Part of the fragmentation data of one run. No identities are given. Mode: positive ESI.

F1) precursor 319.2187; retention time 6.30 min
MZ         Height
---------------------
111.0744   54
123.0831   50
219.8462   49
231.1034   33
239.1695   49
250.1620   45
261.1817   43
275.1895   47
301.2131   45
302.2161   47
303.1580   34
317.2065   100

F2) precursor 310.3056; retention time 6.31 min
MZ         Height
---------------------
75.0808    13
107.0857   7
179.1088   7
205.1221   10
237.0845   7
251.0316   11
269.1680   9
280.3038   21
280.3348   14
281.3020   9
291.1882   13
292.3069   8
308.2986   10
310.3079   100

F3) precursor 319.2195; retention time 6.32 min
MZ         Height
---------------------
142.0170   42
160.0734   36
213.0592   39
223.1404   33
271.7866   26
279.2727   12
301.2027   29
301.2279   32
303.2452   28
317.2114   47
319.2242   100

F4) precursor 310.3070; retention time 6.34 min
MZ         Height
---------------------
105.0360   49
180.1758   67
193.1253   52
195.9958   62
209.1322   49
217.1987   56
218.8679   44
275.1966   44
280.2998   100
285.2246   53
291.1914   70
293.2057   55
295.1721   47
302.0126   67

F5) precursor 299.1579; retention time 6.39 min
MZ         Height
---------------------
183.1424   20
216.2138   21
257.2532   26
279.1559   20
283.3181   22
299.1584   100

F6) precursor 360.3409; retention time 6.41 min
MZ         Height
---------------------
110.9569   62
161.8380   48
162.9286   59
226.9498   100
248.1351   43
251.1919   51
263.7742   43
324.3203   45
325.3059   51
337.1083   48
342.3407   53
343.0101   45
344.6783   79
358.3388   55

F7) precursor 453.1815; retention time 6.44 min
MZ         Height
---------------------
220.1356   100
243.1195   67
245.0848   63
251.1258   86
340.1888   72
341.1697   65
343.1430   70
360.4142   61
369.0999   54
371.1485   81
399.2336   63
416.2977   84
434.3658   53
451.3111   63

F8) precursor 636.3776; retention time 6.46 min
MZ         Height
---------------------
131.0901   16
169.1090   21
213.1287   16
299.0829   18
314.7938   22
331.7583   17
365.1406   100
365.2064   16
366.1377   33
413.2214   18
430.9225   16
467.6809   18
614.0772   19
634.7361   16

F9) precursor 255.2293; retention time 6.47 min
MZ         Height
---------------------
161.9902   73
163.1561   88
173.0922   25
191.0562   96
192.0893   85
202.0011   100
213.0677   83
218.0940   56
235.1362   83
237.1909   100
237.2215   81

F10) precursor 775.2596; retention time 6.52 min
MZ         Height
---------------------
184.0594   6
212.2434   5
276.2704   5
303.0612   5
343.0841   5
365.1355   100
365.7732   5
366.1398   27
367.1501   10
387.1026   5
431.2497   5
433.1281   6
458.3020   5
761.4447   6

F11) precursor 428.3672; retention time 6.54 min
MZ         Height
---------------------
105.0362   8
121.1017   6
137.0935   7
161.0012   8
208.2148   6
229.2766   9
277.0682   7
309.2784   22
310.2856   8
322.2745   6
366.1272   8
381.1127   7
386.2337   7
428.3727   100

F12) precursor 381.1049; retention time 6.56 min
MZ         Height
---------------------
105.0317   31
155.1062   30
198.8676   23
199.0248   31
199.1315   34
211.9795   35
244.8199   31
253.2593   39
267.8890   19
304.7577   27
319.2552   31
361.1816   17
369.9607   25
381.1057   100

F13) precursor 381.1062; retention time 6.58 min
MZ         Height
---------------------
76.1068    62
137.1376   38
153.0235   52
173.0867   34
212.2141   34
213.2330   44
223.1815   53
245.0815   49
263.1506   48
302.7144   52
307.2294   33
320.2230   31
361.2344   41
381.1117   100

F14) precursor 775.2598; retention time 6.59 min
MZ         Height
---------------------
197.0137   16
210.1404   15
245.1874   16
275.1332   14
331.2093   17
355.2072   17
365.1335   100
366.1461   67
437.1870   24
438.2025   17
443.1947   18
444.2153   14
445.2258   14
557.3550   16

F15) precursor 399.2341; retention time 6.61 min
MZ         Height
---------------------
92.1037    8
133.0855   17
151.0949   44
152.1065   8
211.9763   7
257.2497   9
299.3026   8
315.1535   7
318.2740   8
319.2847   100
319.3259   8
320.2858   27
359.1566   8
365.7041   11

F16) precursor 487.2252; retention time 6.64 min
MZ         Height
---------------------
132.8343   7
142.9427   11
144.9441   7
165.1359   6
240.9825   9
339.1648   7
353.2402   6
383.1640   6
383.2893   6
406.1745   7
424.1837   7
442.1917   10
464.1999   6
487.2306   100

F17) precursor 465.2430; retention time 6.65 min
MZ         Height
---------------------
180.9026   5
213.8407   5
259.7231   7
282.0593   5
349.1709   5
365.1190   5
375.2234   5
383.1763   5
385.2916   100
386.2963   38
437.0488   5
437.4192   6
442.1808   5
463.2721   9

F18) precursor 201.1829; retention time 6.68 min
MZ         Height
---------------------
104.1017   15
111.1144   13
114.0859   13
125.0897   9
128.9997   14
139.1098   5
178.9888   5
181.1602   12
201.1867   100

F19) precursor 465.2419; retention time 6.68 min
MZ         Height
---------------------
153.0902   11
184.2216   12
195.0634   12
253.1613   11
301.1137   16
354.0496   14
355.0652   12
360.9626   14
376.0344   11
384.8505   12
385.2903   100
386.2958   12
387.2986   17
449.8918   13

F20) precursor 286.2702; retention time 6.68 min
MZ         Height
---------------------
121.0492   7
134.1015   6
141.0886   8
159.2032   8
194.1332   7
224.8829   11
229.2225   6
244.9977   8
263.9071   6
268.2632   8
275.8406   10
283.7037   7
284.1143   7
284.3313   100

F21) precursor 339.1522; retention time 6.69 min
MZ         Height
---------------------
142.9411   10
193.1249   9
196.8518   8
221.1080   8
236.0218   8
257.1126   10
257.1541   8
291.1336   8
301.1316   11
323.2612   9
332.0734   11
336.8599   11
337.1031   52
339.1569   100

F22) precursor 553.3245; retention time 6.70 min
MZ         Height
---------------------
177.1162   73
183.1127   94
199.1005   86
210.8941   77
227.1988   88
268.1398   73
272.2325   73
311.2089   75
384.7719   92
456.2884   94
527.9445   88
535.3099   100
551.3520   77
551.8150   90

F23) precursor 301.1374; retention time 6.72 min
MZ         Height
---------------------
93.0631    22
101.0557   100
109.1030   94
151.1507   75
166.0273   96
205.1928   61
253.1893   57
258.2498   69
272.1535   22
281.0509   84
282.1698   86

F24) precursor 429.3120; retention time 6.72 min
MZ         Height
---------------------
142.0118   6
193.1911   6
214.2689   6
271.0284   6
310.0861   6
320.1944   7
324.3242   100
325.3296   39
347.2695   6
349.7143   6
385.6662   7
427.3882   40
427.4655   6
429.3157   38

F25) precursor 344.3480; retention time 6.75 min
MZ         Height
---------------------
95.0863    37
105.0361   44
117.0771   48
163.0775   100
164.0762   48
204.1822   28
229.0627   33
232.9742   34
283.9182   36
301.1481   95
324.3216   36
326.3395   77
342.2736   66
344.3523   84

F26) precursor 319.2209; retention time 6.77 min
MZ         Height
---------------------
135.0529   90
171.9942   100
176.0322   75
183.0969   67
210.8685   82
279.2161   100
281.8597   92
317.1290   42
317.2086   85

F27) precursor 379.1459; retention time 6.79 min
MZ         Height
---------------------
106.9539   80
133.1009   82
145.9406   80
177.0927   76
191.1416   94
214.2286   98
231.0554   100
231.1219   69
271.1471   84
279.0166   100
281.3053   76
293.2088   98
301.1139   73
363.2988   69

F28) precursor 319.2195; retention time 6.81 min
MZ         Height
---------------------
84.8967    89
102.0668   73
165.0494   56
195.8981   100
205.0705   58
208.1201   73
297.9102   59
317.2056   76

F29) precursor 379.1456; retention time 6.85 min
MZ         Height
---------------------
119.0840   16
243.0851   17
295.1338   12
315.0865   18
319.2301   13
333.2676   17
339.1725   13
345.2401   12
361.2343   12
376.2615   17
377.0920   16
377.2472   15
377.3008   12
379.1502   100

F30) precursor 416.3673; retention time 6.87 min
MZ         Height
---------------------
101.8919   5
107.9337   4
115.0956   5
132.1037   12
187.9409   5
213.1634   11
223.1311   5
271.1598   7
282.2804   5
297.2954   6
311.2953   16
327.3140   5
339.0700   4
416.3733   100

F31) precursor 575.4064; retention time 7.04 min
MZ         Height
---------------------
185.1274   7
204.0882   6
212.1417   6
231.1366   6
288.9199   5
290.1357   5
347.6519   5
365.1641   7
369.3406   5
436.7123   5
507.2834   5
541.3516   7
572.3242   8
575.4129   100

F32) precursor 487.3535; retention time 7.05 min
MZ         Height
---------------------
110.0614   6
117.0662   5
233.1046   6
311.0297   7
398.8118   7
452.3599   6
453.2938   5
461.7764   5
465.1485   5
468.3950   5
471.5016   5
476.3066   5
484.9636   6
487.3587   100

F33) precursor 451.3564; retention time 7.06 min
MZ         Height
---------------------
133.0876   63
169.1962   15
177.1087   14
188.1045   16
213.2243   18
221.1392   20
225.1065   18
258.2531   22
259.1719   20
283.1719   23
301.2679   26
385.1808   26
397.3148   18
451.3544   100

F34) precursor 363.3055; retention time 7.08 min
MZ         Height
---------------------
133.0202   28
133.0851   63
151.1018   29
169.1915   29
177.1147   59
195.1261   100
196.1375   38
197.1255   34
227.1746   27
275.2515   26
297.2389   32
343.1870   26
352.7918   28
354.0340   28

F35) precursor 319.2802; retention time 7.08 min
MZ         Height
---------------------
133.0880   100
151.0626   33
151.0957   100
152.1015   33
153.1811   22
169.1941   35
170.8317   25
188.1209   17
195.1047   34
207.1447   31
213.2204   24
257.2498   24
283.1570   22
317.2058   21

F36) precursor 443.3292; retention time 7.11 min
MZ         Height
---------------------
131.0786   6
167.1063   6
197.1703   5
227.1298   5
328.9798   9
351.9739   6
385.1665   6
425.2221   5
428.2935   6
432.7287   6
440.9026   7
441.1241   6
441.3416   7
443.3341   100

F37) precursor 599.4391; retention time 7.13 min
MZ         Height
---------------------
177.1162   21
202.1282   21
233.9776   26
257.9846   23
296.1948   21
297.2329   39
298.2404   32
308.2840   23
309.1688   24
310.2195   28
325.1991   100
326.1993   21
415.2504   29
484.2759   22

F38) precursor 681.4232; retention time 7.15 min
MZ         Height
---------------------
267.1633   35
308.8472   41
365.1293   37
383.1880   100
385.1902   34
423.3202   34
494.3463   36
498.3136   36
635.8699   38
649.3581   40
662.6558   33
665.4203   35
678.4604   87
679.3444   32

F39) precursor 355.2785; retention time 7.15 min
MZ         Height
---------------------
200.8486   7
208.1057   8
217.0459   7
295.2778   6
298.0339   5
309.3301   5
312.3268   5
313.2930   5
314.3035   8
331.3000   13
332.3016   7
353.1754   7
353.2663   6
355.2804   100

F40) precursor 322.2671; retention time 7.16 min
MZ         Height
---------------------
109.0990   100
111.1039   87
120.9857   74
122.1158   59
197.1566   94
207.1795   70
244.8763   98
250.2311   98
258.7144   87
282.2306   100
297.0042   50
306.2017   87
318.0866   59
319.3943   61

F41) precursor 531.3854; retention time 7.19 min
MZ         Height
---------------------
123.0853   4
247.1329   4
268.1626   3
359.4134   5
382.1994   4
439.7455   5
492.2006   3
493.3405   4
497.8111   4
498.3086   3
505.3218   5
529.3356   5
529.6608   4
531.3852   100

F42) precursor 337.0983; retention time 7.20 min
MZ         Height
---------------------
156.1738   100
168.1086   60
199.1483   87
201.9527   45
214.0855   58
240.2387   68
253.8074   45
273.8604   81
295.1749   51
313.8901   38
314.1511   62
320.3086   55
333.3186   43
335.1780   74

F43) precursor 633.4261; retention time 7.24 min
MZ         Height
---------------------
124.0210   83
135.0803   70
226.9543   76
289.1499   70
298.0163   80
318.2032   81
362.8893   74
400.9291   78
442.3411   72
452.3514   81
483.4088   100
513.3485   96
542.2719   74
631.4055   87

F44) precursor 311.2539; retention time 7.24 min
MZ         Height
---------------------
107.0916   20
131.0830   21
179.1456   11
245.2310   13
253.2116   17
257.1508   17
258.2499   14
259.2424   24
293.1334   18
293.2459   17
294.2181   16
297.2369   27
309.1491   18
311.2554   100

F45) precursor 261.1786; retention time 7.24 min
MZ         Height
---------------------
96.9997    100

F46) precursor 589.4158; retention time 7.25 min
MZ         Height
---------------------
235.1419   28
273.1033   31
277.1507   34
282.3003   29
335.2581   35
337.1067   29
338.1066   27
353.2181   32
409.3544   34
410.3564   35
510.3945   29
522.3344   28
559.1325   31
589.4246   100

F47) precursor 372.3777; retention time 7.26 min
MZ         Height
---------------------
124.1161   27
231.0787   27
255.9071   28
261.1168   33
311.2890   24
313.8894   27
323.1353   30
324.3597   25
341.7094   38
354.3738   100
355.3760   36
370.3044   28
370.3617   24
370.3969   34

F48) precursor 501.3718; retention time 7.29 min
MZ         Height
---------------------
126.0215   52
158.9617   38
201.1698   42
211.1338   41
226.9504   100
284.1960   42
285.0219   39
295.2224   47
350.9732   49
384.4513   37
443.2578   38
482.4111   39
483.3602   42
501.3697   71

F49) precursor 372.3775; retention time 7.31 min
MZ         Height
---------------------
115.0742   20
125.1340   20
185.0109   18
261.1141   15
279.1125   17
310.3807   19
332.1858   19
354.3687   32
355.2447   16
355.3752   29
369.3826   17
370.2974   17
370.3625   32
372.3811   100

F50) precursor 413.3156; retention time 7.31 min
MZ         Height
---------------------
145.0185   19
146.1231   18
223.1102   22
311.3047   17
326.9286   22
348.2920   15
393.2114   15
393.3495   14
410.7162   15
410.8614   15
411.2165   15
411.2448   15
411.3154   24
413.3206   100

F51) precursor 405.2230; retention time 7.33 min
MZ         Height
---------------------
114.8671   9
137.0607   8
211.0963   8
324.8589   6
325.2708   100
326.2745   43
326.3170   7
337.2725   6
338.2968   7
389.2233   8
395.2582   10
402.3652   9
403.2797   6
405.2242   28

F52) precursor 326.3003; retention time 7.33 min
MZ         Height
---------------------
116.1163   67
151.1485   83
165.1667   80
189.1650   95
237.1482   60
245.0782   97
249.0827   83
251.2075   92
255.1375   62
280.2673   100
285.2708   75
308.3004   90
309.2734   67
324.3568   70

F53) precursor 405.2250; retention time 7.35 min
MZ         Height
---------------------
200.8540   21
263.1765   25
265.2599   20
270.2297   21
325.2704   100
326.2237   21
326.2794   44
327.2831   27
336.2756   17
336.3012   21
364.3544   21
403.1880   22
403.2954   18
403.3439   28

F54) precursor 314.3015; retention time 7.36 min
MZ         Height
---------------------
149.0603   100
154.1335   26
175.0377   28
211.1109   39
218.1466   25
260.9533   45
273.1774   43
274.1833   39
275.2092   37
296.2940   26
297.2811   32
312.2617   30
312.3643   57
314.3027   25

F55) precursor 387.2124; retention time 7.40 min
MZ         Height
---------------------
137.0213   20
137.1612   21
148.9908   100
150.9846   13
253.1613   12
273.1794   15
279.8682   14
308.1900   15
315.1329   13
350.2958   16
351.3322   13
367.3752   31
368.4007   14
385.2907   18

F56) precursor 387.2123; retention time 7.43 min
MZ         Height
---------------------
137.9992   28
148.8571   27
148.9905   100
150.9870   23
203.1682   16
209.0399   24
213.1665   26
233.2356   17
321.2108   22
367.3608   45
376.2273   28
384.0191   18
385.2918   20
387.2141   18

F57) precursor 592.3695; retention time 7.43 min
MZ         Height
---------------------
117.0729   72
173.9993   54
239.2313   57
338.1181   56
412.2024   58
445.2138   54
516.2982   54
549.9891   56
551.9980   54
553.3206   65
589.4243   63
589.4382   84
590.3885   100
590.4250   73

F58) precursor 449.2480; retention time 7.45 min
MZ         Height
---------------------
90.9100    10
119.0928   11
170.9697   10
201.1589   11
228.1599   9
275.2160   13
315.2070   14
324.2857   9
342.2293   9
369.2982   100
370.2970   26
384.2804   12
409.2026   31
449.2537   40

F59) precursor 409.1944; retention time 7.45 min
MZ         Height
---------------------
199.1147   7
240.2450   6
259.0568   8
319.2481   6
324.8091   6
330.2337   7
339.9540   6
364.7499   6
368.1217   6
393.3341   7
396.7639   6
407.2430   6
407.3635   6
409.1991   100

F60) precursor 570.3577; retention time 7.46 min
MZ         Height
---------------------
223.1371   11
309.0115   11
311.2863   13
327.1989   11
372.2536   13
375.9878   14
409.2939   14
469.1754   13
510.3141   12
538.3215   10
559.9005   11
568.3592   20
568.4625   21
570.3634   100

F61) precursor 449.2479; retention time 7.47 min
MZ         Height
---------------------
166.8310   15
207.1505   12
226.9587   12
263.1603   10
315.1607   11
366.3706   11
369.2975   100
370.2981   11
371.2993   15
372.3685   10
391.3862   12
409.1971   26
411.3013   13
428.2932   11

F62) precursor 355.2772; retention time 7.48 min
MZ         Height
---------------------
165.1335   15
195.1019   14
227.0517   20
253.2908   15
271.7269   14
287.2038   13
297.3055   15
309.1581   15
312.1294   14
313.3088   17
329.1637   14
333.3018   15
353.2700   19
355.2809   100

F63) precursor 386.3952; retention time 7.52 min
MZ         Height
---------------------
139.0064   9
148.9915   11
159.1102   10
252.1078   7
254.2169   7
256.9980   12
277.2153   7
366.3706   17
367.3852   10
368.3876   28
369.3907   21
370.3936   7
371.3135   7
386.4008   100

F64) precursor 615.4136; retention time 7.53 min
MZ         Height
---------------------
107.0897   97
208.0713   71
255.2302   61
283.2747   58
284.2671   59
304.2335   65
365.1417   100
454.5220   87
457.3353   80
469.3394   68
511.5290   62
591.3375   65
598.4055   59
612.5955   68

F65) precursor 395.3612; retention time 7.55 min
MZ         Height
---------------------
107.0835   69
123.1141   100
131.0836   66
145.1074   58
147.1235   62
161.1351   69
179.1778   58
235.2307   56
241.8643   61
242.1182   70
261.1111   66
357.2060   57
361.7797   75
379.2173   84

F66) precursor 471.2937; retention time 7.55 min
MZ         Height
---------------------
122.9507   19
195.1258   38
205.7665   24
285.2780   20
391.2843   19
391.3391   100
392.3407   54
393.3427   30
438.2876   33
446.7857   30
463.7507   26
469.2870   18
469.3609   18
469.7836   24

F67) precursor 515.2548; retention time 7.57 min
MZ         Height
---------------------
133.0916   52
217.9059   49
232.1365   87
240.1772   62
269.1578   49
301.1792   46
362.9276   54
429.2168   55
435.3699   100
453.2074   51
457.9484   52
468.3611   75
501.1877   53
513.3469   58

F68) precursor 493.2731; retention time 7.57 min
MZ         Height
---------------------
118.8844   30
203.1086   22
212.0955   25
225.0888   19
245.2313   20
263.1122   19
325.2721   20
375.2203   20
412.4448   20
413.3246   100
414.3362   21
415.3278   19
425.1443   27
491.3146   24

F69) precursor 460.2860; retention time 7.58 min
MZ         Height
---------------------
268.2248   63
315.1328   58
339.3145   64
339.3387   54
340.3395   59
380.3460   70
416.2775   50
425.3290   58
449.3008   59
457.3096   100
457.3582   62
458.3055   72
458.3437   72
458.3551   58

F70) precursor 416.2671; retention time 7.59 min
MZ         Height
---------------------
95.0902    59
123.0456   56
183.0105   67
295.1785   58
295.2633   53
304.2646   51
308.2178   72
311.3004   47
397.2939   59
405.2772   52
413.2653   53
413.2964   100
414.3245   59
414.4075   54

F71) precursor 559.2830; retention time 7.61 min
MZ         Height
---------------------
133.0868   8
135.1243   7
142.9403   10
147.1184   7
237.0532   8
299.8814   9
306.1557   8
410.3329   9
448.3092   7
464.6891   10
479.3803   12
531.2374   7
557.3519   11
559.2891   100

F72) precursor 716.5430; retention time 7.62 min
MZ         Height
---------------------
125.0983   35
156.9657   26
253.0911   25
265.1658   25
330.2911   29
331.1743   25
338.3773   26
353.2142   29
387.1764   31
388.9717   28
521.6248   26
691.1072   31
699.5054   28
716.5467   100

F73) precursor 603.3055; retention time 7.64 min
MZ         Height
---------------------
142.9335   7
239.0952   9
261.1330   7
287.1461   9
309.1263   7
358.7001   9
447.5464   8
479.3297   7
483.9904   8
531.6912   7
537.3787   11
599.8606   10
601.1726   10
603.3134   100

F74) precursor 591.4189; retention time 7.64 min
MZ         Height
---------------------
109.1112   27
137.0979   25
176.0292   23
225.0047   24
250.1611   26
310.1384   27
411.3632   100
412.3609   52
429.3629   34
430.3505   22
589.3387   28
589.3908   34
589.4069   26
589.4366   39

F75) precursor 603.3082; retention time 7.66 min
MZ         Height
---------------------
158.9616   16
195.0577   17
239.0960   17
264.2522   17
300.1015   14
313.2761   15
345.2135   21
401.2153   16
456.3128   14
466.8102   19
523.3481   18
523.4266   31
601.3234   15
603.3059   100

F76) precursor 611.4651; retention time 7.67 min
MZ         Height
---------------------
97.1073    40
131.0737   40
133.0843   38
139.0013   49
195.1043   41
204.1190   49
241.1583   48
250.1829   40
265.1654   48
285.2830   63
353.2473   46
435.3896   38
609.3981   54
611.4572   100

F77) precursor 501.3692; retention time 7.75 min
MZ         Height
---------------------
74.8805    2
148.1920   2
191.0115   2
194.8598   3
208.1136   2
226.9433   2
338.4098   2
341.8933   2
362.9265   2
393.4514   2
484.7742   2
491.0389   2
499.6057   2
501.3743   100

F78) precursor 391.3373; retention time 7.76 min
MZ         Height
---------------------
125.1337   25
133.0855   24
135.0523   20
177.1109   21
195.1221   44
252.1196   22
257.2556   19
277.2131   25
285.2806   19
308.8776   18
347.3320   25
353.2922   22
372.2640   19
391.3379   100

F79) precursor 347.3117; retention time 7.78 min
MZ         Height
---------------------
107.0730   47
133.0638   39
133.0867   100
151.0959   42
152.1113   48
165.8516   4
194.0302   19
197.2287   25
305.2126   33
345.1844   32

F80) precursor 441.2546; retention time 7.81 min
MZ         Height
---------------------
175.1113   11
226.9556   8
259.1270   11
278.0294   12
281.2545   10
369.1300   8
384.2057   12
403.7995   8
424.3889   10
426.3469   9
436.7952   10
438.7720   13
439.3350   10
441.2591   100

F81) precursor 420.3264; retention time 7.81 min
MZ         Height
---------------------
114.0686   15
131.0876   17
141.8838   13
171.1382   100
172.1405   25
253.2400   14
261.2201   13
325.2716   15
339.2807   12
339.2928   26
353.1843   13
370.2168   19
418.2650   12
418.3138   13

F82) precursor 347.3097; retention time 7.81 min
MZ         Height
---------------------
97.1055    70
151.0993   100
235.1266   35
268.0907   38
302.9394   39
327.2885   40
333.6818   39
345.1549   56
345.1844   33
345.2399   42

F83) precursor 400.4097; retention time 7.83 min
MZ         Height
---------------------
131.0827   15
168.1726   16
171.1364   32
182.0767   14
338.3729   13
338.7355   20
353.3818   10
359.2463   14
381.3117   15
382.3462   10
382.4102   35
383.4065   14
391.2158   13
400.4138   100

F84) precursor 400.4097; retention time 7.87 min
MZ         Height
---------------------
171.1393   18
185.1054   13
238.0898   11
311.2890   14
328.8563   15
333.2017   11
338.3660   14
354.3369   13
364.3879   12
368.8314   11
382.4000   23
383.3397   14
383.3936   17
400.4109   100

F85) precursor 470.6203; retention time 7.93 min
MZ         Height
---------------------
165.9633   57
254.1691   62
269.2262   62
305.8461   78
337.1121   67
342.6859   69
361.3820   72
395.3813   79
422.3702   62
425.2302   62
428.3139   76
463.2951   78
468.9507   83
468.9898   100

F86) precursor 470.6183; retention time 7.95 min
MZ         Height
---------------------
111.0813   71
212.1100   54
227.2109   96
262.1090   54
264.7029   71
314.3206   61
316.2078   61
340.2440   82
383.1887   58
401.3043   58
437.3825   61
451.3788   57
468.3050   90
468.3567   100

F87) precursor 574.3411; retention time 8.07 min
MZ         Height
---------------------
144.0780   5
227.9582   4
494.5080   4
540.3552   100
540.6601   8
540.8592   50
541.0535   8
541.3598   38
541.8565   6
551.3388   5
555.3456   5
570.8611   8
571.8381   4
572.5544   5

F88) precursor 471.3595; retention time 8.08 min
MZ         Height
---------------------
197.1253   10
215.1786   9
297.2675   9
321.0887   10
377.8843   7
389.0386   9
401.2857   7
407.3425   9
409.3414   8
425.3445   9
439.3152   12
448.3806   7
469.3717   8
471.3636   100

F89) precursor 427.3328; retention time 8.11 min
MZ         Height
---------------------
82.9475    58
95.0494    50
226.9517   100
328.2472   53
339.2238   64
339.9794   42
384.3347   62
393.3457   69
403.2760   72
409.1769   43
409.3701   69
424.2990   51
425.2895   95
425.3588   95

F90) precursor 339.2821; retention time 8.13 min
MZ         Height
---------------------
85.1223    10
115.0700   10
128.9838   13
163.0760   11
220.0587   11
285.0930   11
301.0754   9
303.3070   11
305.7556   20
321.2854   8
330.1395   14
332.3600   12
337.1037   100
337.7592   5

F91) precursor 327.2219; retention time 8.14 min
MZ         Height
---------------------
137.9056   56
196.1850   88
223.1727   77
261.1045   98
266.2464   100
266.8541   88
291.1979   70
292.1837   70
297.1684   95
312.9458   91
325.1624   79
325.1880   88
325.2755   88
325.3401   74

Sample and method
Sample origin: Homo sapiens
Mass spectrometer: maXis
Sample: material: skin swab; method: electrospray ionization (positive), C18 reverse phase, maXis Impact; clinical group: healthy; extract: ethanol-water (1:1)
Title: 3D molecular analysis of skin surface -man -Woman. MS/MS Data
